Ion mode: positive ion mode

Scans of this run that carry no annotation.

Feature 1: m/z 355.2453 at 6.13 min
77.004   5, 84.958   4, 163.114   5, 209.001   8, 224.961   4, 294.190   4, 300.136   4, 309.662   4, 331.295   11, 355.244   100

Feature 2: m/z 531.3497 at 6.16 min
197.076   4, 227.130   5, 343.241   8, 385.262   4, 429.383   5, 439.757   5, 459.431   6, 529.332   9, 529.357   11, 531.353   100

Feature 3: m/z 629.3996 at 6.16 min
113.130   14, 213.126   13, 315.267   9, 394.171   10, 415.192   9, 626.673   17, 626.917   12, 627.397   21, 627.457   9, 629.396   100

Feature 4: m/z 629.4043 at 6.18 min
89.062   10, 131.083   5, 133.090   5, 221.141   11, 322.188   5, 618.898   5, 625.393   4, 626.386   5, 626.915   6, 629.397   100

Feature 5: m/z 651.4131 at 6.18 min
133.084   6, 177.115   5, 190.122   5, 243.148   13, 404.118   6, 641.422   4, 642.434   4, 648.938   4, 649.438   26, 651.412   100

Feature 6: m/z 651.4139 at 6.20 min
89.060   3, 113.131   4, 124.081   5, 133.085   5, 155.100   4, 177.119   4, 265.162   4, 648.929   7, 649.438   22, 651.413   100

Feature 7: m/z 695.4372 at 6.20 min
113.059   4, 222.152   5, 265.175   5, 353.216   5, 461.277   5, 684.444   5, 692.939   8, 693.433   10, 693.471   18, 695.438   100

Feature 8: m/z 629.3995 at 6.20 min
85.100   6, 89.046   4, 127.151   4, 243.156   4, 330.120   4, 342.668   4, 607.845   4, 626.918   11, 627.431   5, 629.400   100

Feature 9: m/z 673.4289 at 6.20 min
102.069   5, 177.110   4, 199.123   6, 221.138   4, 670.414   7, 670.915   4, 670.948   7, 671.443   9, 671.500   4, 673.424   100

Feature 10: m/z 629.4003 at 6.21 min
89.058   3, 133.082   4, 177.116   4, 199.128   3, 221.134   5, 243.152   5, 618.397   3, 626.391   4, 627.425   9, 629.399   100

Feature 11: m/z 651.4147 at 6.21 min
89.059   6, 133.082   3, 166.088   5, 221.137   7, 640.450   3, 648.412   3, 648.933   7, 649.394   4, 649.445   11, 651.409   100

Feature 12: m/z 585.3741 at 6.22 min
89.060   11, 133.084   10, 177.111   4, 402.221   3, 461.763   3, 552.372   4, 558.010   4, 582.358   6, 582.898   6, 585.371   100

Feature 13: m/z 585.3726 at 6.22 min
89.058   6, 133.085   11, 177.112   7, 199.129   6, 221.140   4, 265.160   4, 582.365   8, 582.880   5, 583.385   8, 585.372   100

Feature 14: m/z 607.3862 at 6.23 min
133.087   5, 177.110   10, 199.123   6, 243.152   4, 357.291   2, 603.696   2, 604.381   6, 604.891   5, 605.416   12, 607.384   100

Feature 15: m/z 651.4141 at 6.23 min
133.085   7, 177.113   5, 199.129   3, 243.156   5, 244.159   3, 648.396   3, 648.947   3, 649.402   5, 649.448   14, 651.412   100

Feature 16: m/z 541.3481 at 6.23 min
89.061   5, 113.130   5, 133.088   4, 177.111   10, 188.100   3, 530.362   4, 538.341   9, 538.866   5, 539.367   5, 541.346   100

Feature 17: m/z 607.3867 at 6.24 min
85.101   3, 133.083   6, 177.111   6, 243.149   5, 265.165   3, 596.403   4, 604.371   4, 604.900   4, 605.419   9, 607.385   100

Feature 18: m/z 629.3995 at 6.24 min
89.062   5, 124.080   6, 133.085   8, 221.135   5, 243.147   3, 618.915   5, 626.386   11, 626.908   8, 627.419   7, 629.398   100

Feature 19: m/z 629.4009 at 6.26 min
127.147   4, 133.084   9, 145.018   5, 177.111   12, 265.162   4, 626.385   3, 626.889   4, 626.920   6, 627.417   4, 629.399   100

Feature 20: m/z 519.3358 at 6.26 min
80.053   3, 133.084   6, 155.102   4, 177.114   4, 327.205   3, 516.326   5, 516.654   3, 517.326   3, 517.372   9, 519.333   100

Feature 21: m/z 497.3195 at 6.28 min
89.060   4, 133.086   4, 146.098   4, 166.101   3, 177.109   4, 472.296   5, 494.311   6, 494.819   8, 495.332   8, 497.317   100

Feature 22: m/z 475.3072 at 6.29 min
89.058   5, 117.089   3, 133.085   9, 177.110   7, 221.138   2, 375.190   2, 472.286   6, 472.799   7, 473.327   5, 475.306   100

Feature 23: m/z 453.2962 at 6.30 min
85.104   7, 89.061   8, 97.101   4, 133.084   6, 134.089   4, 168.107   4, 177.113   9, 451.310   5, 451.337   5, 453.292   100

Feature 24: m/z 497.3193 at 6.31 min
133.084   13, 155.098   5, 177.113   7, 199.129   3, 221.138   4, 232.131   3, 327.207   4, 494.307   7, 495.321   3, 497.319   100

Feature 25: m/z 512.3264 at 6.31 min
89.062   5, 133.086   13, 169.198   6, 232.139   8, 311.229   6, 327.200   7, 414.218   6, 509.318   13, 509.820   10, 512.326   100

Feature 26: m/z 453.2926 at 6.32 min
89.056   15, 102.070   4, 133.083   6, 155.099   5, 177.114   5, 221.135   5, 282.213   4, 349.179   4, 451.284   4, 453.292   100

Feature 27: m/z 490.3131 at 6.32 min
89.058   6, 91.073   4, 133.084   7, 210.116   4, 487.313   9, 487.363   34, 487.801   4, 487.832   4, 488.360   8, 490.312   100

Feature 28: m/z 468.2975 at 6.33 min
89.059   5, 133.088   10, 177.113   8, 199.121   4, 221.141   4, 384.233   3, 403.178   7, 465.289   10, 465.790   8, 468.298   100

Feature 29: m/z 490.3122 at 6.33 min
89.058   8, 133.087   5, 201.052   6, 262.136   7, 479.824   12, 487.358   52, 487.808   8, 488.327   5, 488.367   18, 490.309   100

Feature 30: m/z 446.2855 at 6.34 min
89.059   7, 133.083   5, 155.098   3, 177.103   3, 351.202   3, 443.276   4, 443.340   10, 443.779   7, 444.338   6, 446.284   100

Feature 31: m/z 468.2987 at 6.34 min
85.100   3, 89.058   4, 133.085   3, 177.114   3, 207.049   3, 283.171   4, 373.213   4, 437.211   3, 465.794   9, 468.300   100

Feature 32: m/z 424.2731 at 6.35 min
89.060   7, 133.089   5, 155.096   4, 177.111   7, 188.108   5, 221.132   4, 257.061   3, 379.346   4, 422.278   8, 424.272   100

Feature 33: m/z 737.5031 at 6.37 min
737.503   100, 737.600   1

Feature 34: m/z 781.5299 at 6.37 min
777.596   1, 781.529   100

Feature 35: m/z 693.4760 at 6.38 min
693.476   100

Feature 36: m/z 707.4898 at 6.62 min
707.492   100

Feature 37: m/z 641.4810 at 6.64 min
89.057   30, 133.085   52, 177.111   33, 178.115   18, 183.212   21, 221.139   39, 315.288   17, 459.281   75, 460.282   25, 641.490   100

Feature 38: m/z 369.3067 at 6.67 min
88.075   4, 106.087   9, 114.054   38, 131.080   100, 132.077   5, 205.007   4, 239.238   5, 282.275   6, 284.201   4, 309.277   5

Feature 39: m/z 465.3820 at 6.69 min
85.100   10, 89.059   58, 127.147   12, 133.084   65, 177.112   32, 183.208   26, 195.120   14, 265.158   13, 283.173   100, 465.381   53

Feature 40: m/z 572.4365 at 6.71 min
282.277   6, 371.220   8, 388.285   100, 388.784   36, 389.296   13, 389.789   8, 425.273   6, 553.425   13, 570.462   32, 572.438   42

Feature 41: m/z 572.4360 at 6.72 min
89.058   10, 371.227   11, 388.286   100, 388.785   67, 389.287   34, 407.258   14, 553.430   27, 569.266   9, 570.457   59, 572.437   54

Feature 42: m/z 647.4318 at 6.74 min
214.102   8, 327.704   10, 370.325   9, 391.293   17, 392.292   11, 425.262   9, 607.191   9, 644.013   17, 645.415   8, 647.434   100

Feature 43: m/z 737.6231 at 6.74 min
114.056   4, 131.081   44, 132.082   9, 369.310   100, 370.312   44, 388.274   4, 388.780   5, 391.290   5, 703.421   5, 735.484   38

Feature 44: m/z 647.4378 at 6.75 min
131.084   7, 248.996   7, 350.285   8, 357.254   6, 392.295   8, 425.263   7, 550.252   6, 587.337   7, 644.014   15, 647.436   100

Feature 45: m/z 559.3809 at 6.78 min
255.208   4, 393.979   3, 481.210   3, 496.161   4, 515.298   3, 527.031   4, 530.316   5, 551.775   4, 554.708   5, 559.384   100

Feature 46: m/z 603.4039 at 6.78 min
134.970   7, 196.105   6, 296.191   12, 338.180   7, 391.301   10, 399.686   9, 425.261   6, 499.300   6, 599.896   6, 603.408   100

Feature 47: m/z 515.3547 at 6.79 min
85.099   3, 154.940   3, 199.119   3, 272.108   4, 284.240   3, 364.181   3, 373.967   3, 481.282   3, 508.858   3, 515.358   100

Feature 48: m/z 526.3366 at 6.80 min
145.098   15, 177.110   15, 197.128   16, 197.179   17, 483.310   18, 485.352   18, 509.406   31, 524.304   19, 524.340   25, 526.336   100

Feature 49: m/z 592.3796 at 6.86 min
177.112   13, 232.129   9, 299.177   9, 448.955   10, 567.317   12, 589.391   36, 589.440   34, 590.393   17, 590.415   18, 592.377   100

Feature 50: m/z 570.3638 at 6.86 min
127.149   6, 155.101   7, 307.240   7, 365.155   6, 443.003   6, 490.032   7, 549.008   8, 549.318   8, 568.286   7, 570.366   100

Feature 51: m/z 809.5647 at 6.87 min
81.072   7, 139.108   6, 267.116   6, 330.909   7, 441.329   8, 497.276   7, 568.225   6, 805.544   12, 807.581   9, 809.564   100

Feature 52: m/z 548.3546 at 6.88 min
189.161   9, 233.068   8, 251.100   9, 265.161   8, 441.266   8, 545.310   11, 545.358   15, 545.405   38, 546.405   11, 548.350   100

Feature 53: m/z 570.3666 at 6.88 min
133.968   10, 177.113   14, 286.218   11, 480.261   11, 531.454   12, 554.418   11, 559.892   12, 566.138   11, 568.361   16, 570.368   100

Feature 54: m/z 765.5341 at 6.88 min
227.121   7, 262.132   5, 307.234   5, 403.252   5, 413.271   9, 416.252   7, 428.281   5, 618.965   5, 725.010   5, 765.537   100

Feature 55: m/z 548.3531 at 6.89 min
221.141   8, 234.214   5, 254.138   5, 385.264   8, 470.138   6, 545.378   16, 545.400   20, 545.841   7, 546.419   6, 548.355   100

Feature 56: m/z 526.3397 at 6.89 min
89.057   6, 124.078   6, 230.977   7, 243.153   6, 308.741   6, 328.255   6, 371.378   6, 385.288   7, 508.195   7, 526.339   100

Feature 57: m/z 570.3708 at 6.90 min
184.074   8, 191.023   9, 219.117   9, 236.081   9, 306.993   9, 510.921   9, 550.317   12, 567.359   10, 568.402   10, 570.369   100

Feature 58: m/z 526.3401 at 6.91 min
133.083   4, 177.112   5, 199.119   6, 224.029   4, 234.063   4, 505.281   4, 515.835   8, 523.854   6, 524.324   5, 526.338   100

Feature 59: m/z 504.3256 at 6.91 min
89.058   5, 134.113   6, 146.089   5, 368.222   5, 493.342   7, 495.907   8, 501.326   7, 501.394   5, 502.349   6, 504.328   100

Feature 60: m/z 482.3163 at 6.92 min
89.060   12, 133.054   4, 133.082   7, 262.126   5, 308.725   5, 422.329   5, 475.867   5, 479.319   7, 480.414   10, 482.315   100

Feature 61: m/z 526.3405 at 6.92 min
89.057   7, 210.103   7, 243.151   6, 257.269   8, 308.224   13, 331.206   7, 491.224   7, 519.338   8, 523.331   7, 526.341   100

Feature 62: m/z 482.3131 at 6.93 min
89.060   5, 133.085   4, 177.107   3, 308.242   2, 330.243   2, 467.269   2, 471.326   2, 479.303   8, 479.804   2, 482.314   100

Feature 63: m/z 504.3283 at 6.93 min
89.058   8, 172.877   7, 227.101   6, 256.268   6, 501.329   6, 501.380   20, 501.833   12, 502.350   7, 502.383   6, 504.326   100

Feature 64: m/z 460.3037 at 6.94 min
89.059   7, 124.076   4, 133.083   6, 177.109   5, 221.153   4, 232.133   4, 285.195   4, 457.788   5, 458.338   4, 460.302   100

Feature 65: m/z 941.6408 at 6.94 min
245.170   5, 393.036   6, 395.247   5, 407.243   5, 479.267   5, 503.264   8, 514.187   9, 619.624   7, 937.698   8, 941.636   100

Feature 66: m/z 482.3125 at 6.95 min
133.085   4, 155.096   3, 156.096   4, 171.035   4, 313.275   3, 397.358   3, 479.305   8, 479.818   8, 480.326   6, 482.313   100

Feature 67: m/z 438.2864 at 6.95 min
86.107   5, 133.085   6, 153.039   4, 177.113   10, 221.135   6, 303.941   5, 435.284   7, 435.771   7, 435.800   10, 438.288   100

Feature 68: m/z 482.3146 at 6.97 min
133.083   4, 166.088   5, 175.056   6, 221.133   5, 229.077   5, 232.125   4, 449.271   4, 457.724   5, 480.318   7, 482.312   100

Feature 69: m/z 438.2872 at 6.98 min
133.084   8, 191.183   4, 205.200   3, 251.086   3, 315.126   4, 353.959   4, 382.999   4, 435.790   9, 436.355   6, 438.288   100

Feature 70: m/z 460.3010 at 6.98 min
85.099   4, 89.060   6, 133.081   5, 166.088   8, 276.151   4, 386.172   3, 457.338   6, 457.777   4, 458.344   6, 460.301   100

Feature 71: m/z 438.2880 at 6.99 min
137.115   3, 147.128   4, 152.060   4, 157.098   4, 166.089   5, 221.139   15, 264.192   4, 435.340   4, 436.351   5, 438.290   100

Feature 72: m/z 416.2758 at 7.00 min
83.085   10, 124.079   7, 223.154   9, 246.008   6, 322.173   8, 331.216   10, 354.366   7, 414.260   10, 414.300   13, 416.273   100

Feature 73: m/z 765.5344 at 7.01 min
765.533   100

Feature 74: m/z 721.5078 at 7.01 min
719.432   2, 721.508   100

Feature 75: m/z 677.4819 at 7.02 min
677.357   1, 677.480   100, 677.798   1

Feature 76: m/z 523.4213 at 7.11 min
89.059   100, 133.085   63, 177.111   26, 221.141   36, 241.254   19, 283.182   23, 285.277   21, 327.202   24, 479.398   16, 523.414   66

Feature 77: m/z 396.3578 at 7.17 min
113.071   54, 115.960   5, 130.096   56, 217.199   4, 285.145   3, 293.087   4, 310.308   5, 310.341   5, 353.291   6, 396.360   100

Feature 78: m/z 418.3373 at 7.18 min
171.137   9, 211.040   9, 224.126   10, 241.153   6, 301.026   7, 396.372   7, 397.727   9, 415.338   6, 416.330   18, 418.337   100

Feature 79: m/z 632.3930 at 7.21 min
144.075   17, 166.091   15, 188.094   13, 232.129   18, 455.345   12, 628.920   14, 629.462   14, 630.390   18, 630.724   15, 632.396   100

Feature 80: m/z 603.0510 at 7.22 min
111.118   47, 124.082   36, 133.085   100, 232.138   41, 278.212   37, 285.821   38, 578.690   42, 594.060   40, 601.068   45, 601.411   59

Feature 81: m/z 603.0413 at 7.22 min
133.079   12, 236.146   11, 243.150   13, 265.131   10, 350.992   9, 385.349   9, 443.307   18, 596.058   11, 601.039   15, 603.042   100

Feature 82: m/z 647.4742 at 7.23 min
116.048   7, 184.069   9, 319.118   8, 365.207   8, 644.005   16, 644.422   9, 644.731   9, 645.084   8, 645.465   7, 647.472   100

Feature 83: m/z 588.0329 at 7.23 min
102.068   15, 133.083   18, 188.103   11, 201.112   11, 233.127   10, 584.886   14, 585.365   11, 586.051   29, 586.382   12, 588.032   100

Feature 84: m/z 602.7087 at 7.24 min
133.086   4, 177.106   3, 215.145   3, 276.160   5, 420.164   4, 570.380   4, 595.366   5, 600.401   5, 601.050   5, 602.707   100

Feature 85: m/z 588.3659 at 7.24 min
133.085   10, 158.096   8, 199.125   12, 251.092   7, 301.841   6, 558.019   11, 573.349   8, 586.367   9, 586.522   7, 588.364   100

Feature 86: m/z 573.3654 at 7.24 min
89.062   30, 133.083   23, 166.089   29, 199.101   16, 531.370   16, 551.070   15, 556.569   22, 571.422   16, 571.701   27, 573.359   100

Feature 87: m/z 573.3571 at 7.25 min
89.059   15, 133.089   11, 177.111   6, 190.116   6, 199.127   5, 254.139   5, 339.805   7, 484.768   5, 571.357   9, 573.357   100

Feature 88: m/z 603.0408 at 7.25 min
136.050   9, 144.071   10, 188.104   9, 296.187   9, 325.206   9, 377.215   11, 442.199   11, 600.401   13, 600.712   33, 603.037   100

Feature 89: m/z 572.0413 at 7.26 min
133.082   100, 144.081   64, 152.067   38, 155.100   43, 166.092   61, 235.790   38, 351.122   38, 491.284   51, 526.295   52, 569.372   59

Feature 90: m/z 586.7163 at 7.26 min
177.107   53, 232.126   36, 245.136   47, 254.145   44, 405.287   39, 551.289   36, 558.023   66, 584.385   100, 584.882   62, 586.710   87

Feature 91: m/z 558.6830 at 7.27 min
89.059   11, 144.073   6, 210.112   3, 221.139   7, 279.825   5, 320.179   5, 344.263   5, 555.389   4, 556.679   8, 558.681   100

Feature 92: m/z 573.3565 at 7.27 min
89.058   6, 133.085   10, 155.101   7, 177.114   7, 188.099   6, 210.118   6, 421.253   5, 543.024   5, 571.673   7, 573.356   100

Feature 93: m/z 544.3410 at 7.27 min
89.056   11, 133.087   17, 166.090   14, 333.184   11, 486.709   13, 528.823   9, 537.697   10, 540.861   14, 541.340   11, 544.342   100

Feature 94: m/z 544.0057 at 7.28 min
133.086   5, 164.101   5, 196.087   6, 320.187   5, 339.882   5, 344.250   5, 504.078   5, 540.851   5, 541.357   8, 544.006   100

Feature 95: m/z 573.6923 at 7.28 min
89.059   8, 194.005   6, 201.114   6, 221.140   5, 393.125   5, 393.264   8, 518.354   5, 571.407   6, 571.589   7, 573.687   100

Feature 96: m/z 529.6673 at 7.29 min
89.059   17, 102.071   6, 107.967   6, 124.078   6, 155.098   6, 177.112   7, 178.027   6, 188.105   10, 528.003   6, 529.669   100

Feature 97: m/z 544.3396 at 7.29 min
89.060   5, 111.082   4, 133.085   4, 177.109   4, 299.264   4, 542.003   5, 542.161   4, 542.334   9, 542.674   7, 544.343   100

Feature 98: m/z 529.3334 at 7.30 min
177.108   5, 188.110   6, 221.125   5, 232.126   5, 322.241   5, 344.262   5, 479.243   7, 497.993   6, 527.386   5, 529.332   100

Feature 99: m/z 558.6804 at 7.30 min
89.061   10, 133.080   7, 177.111   8, 210.120   6, 276.155   16, 503.451   7, 545.132   8, 555.389   7, 557.018   8, 558.678   100

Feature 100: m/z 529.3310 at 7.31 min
89.057   10, 133.084   6, 154.058   5, 166.092   5, 177.115   6, 414.969   5, 519.980   7, 523.019   5, 527.312   9, 529.329   100

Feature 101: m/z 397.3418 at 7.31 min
113.069   6, 114.055   65, 115.059   3, 123.114   3, 131.080   100, 132.077   3, 133.093   4, 180.071   4, 333.202   3, 397.343   67

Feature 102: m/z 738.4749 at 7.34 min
243.155   3, 283.265   8, 341.126   2, 420.322   3, 734.768   2, 735.460   4, 735.530   5, 735.984   9, 736.502   10, 738.474   100

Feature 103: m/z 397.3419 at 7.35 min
85.102   2, 99.115   1, 113.069   3, 114.053   32, 131.081   91, 132.085   5, 310.312   1, 379.315   1, 397.343   100

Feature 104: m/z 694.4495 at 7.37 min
80.052   2, 133.084   3, 155.099   2, 221.140   4, 397.764   2, 691.441   3, 691.492   7, 691.987   5, 692.475   5, 694.449   100

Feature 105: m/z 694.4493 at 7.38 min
89.060   2, 177.116   2, 188.105   2, 283.260   2, 309.193   2, 691.508   3, 691.614   2, 691.972   7, 692.481   5, 694.448   100

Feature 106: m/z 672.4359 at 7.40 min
133.083   3, 199.124   2, 221.136   4, 243.148   3, 283.259   3, 629.342   2, 661.954   2, 669.961   5, 670.454   5, 672.435   100

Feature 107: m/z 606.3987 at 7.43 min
89.058   4, 97.096   2, 133.085   4, 177.111   2, 283.266   3, 595.412   3, 603.377   3, 603.451   3, 603.915   7, 606.396   100

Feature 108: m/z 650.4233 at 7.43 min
89.057   5, 124.091   2, 175.093   2, 243.150   2, 320.246   2, 373.084   2, 639.424   2, 647.922   4, 648.443   6, 650.422   100

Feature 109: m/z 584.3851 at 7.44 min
89.060   5, 168.104   2, 177.112   5, 183.005   3, 221.143   3, 265.169   2, 573.897   2, 581.915   4, 582.409   2, 584.380   100

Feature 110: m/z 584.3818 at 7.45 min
89.060   3, 133.085   3, 177.112   3, 221.138   3, 283.258   2, 573.902   1, 574.402   2, 581.903   2, 582.404   3, 584.383   100

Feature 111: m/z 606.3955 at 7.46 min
117.091   3, 133.085   5, 243.157   3, 344.256   4, 573.396   2, 595.414   5, 603.923   3, 604.409   3, 604.448   3, 606.395   100

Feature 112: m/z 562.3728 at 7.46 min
102.066   3, 133.087   4, 177.107   3, 199.126   4, 254.141   4, 559.132   9, 559.420   4, 560.127   8, 560.398   3, 562.368   100

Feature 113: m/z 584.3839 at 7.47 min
89.059   2, 136.089   2, 161.115   1, 232.128   2, 439.242   2, 462.278   1, 573.390   2, 581.896   1, 582.397   2, 584.385   100

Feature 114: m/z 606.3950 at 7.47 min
124.079   2, 131.071   2, 166.090   2, 177.107   2, 232.135   3, 298.174   3, 573.395   2, 595.408   3, 604.423   4, 606.396   100

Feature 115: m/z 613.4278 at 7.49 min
129.092   3, 210.111   6, 473.308   3, 551.889   3, 584.375   12, 585.393   5, 592.362   4, 592.876   4, 594.702   4, 613.431   100

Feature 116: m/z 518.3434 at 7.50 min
89.061   2, 133.086   5, 177.113   2, 210.116   2, 265.165   3, 406.249   3, 440.280   2, 476.248   3, 490.035   3, 518.344   100

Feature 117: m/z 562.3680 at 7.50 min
133.085   5, 155.094   3, 177.113   5, 221.136   4, 313.315   3, 439.254   5, 509.129   3, 551.879   3, 559.394   3, 562.369   100

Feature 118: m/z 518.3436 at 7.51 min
89.057   4, 97.103   1, 102.066   2, 133.085   4, 134.086   1, 177.113   2, 219.118   1, 463.294   2, 507.857   2, 518.342   100
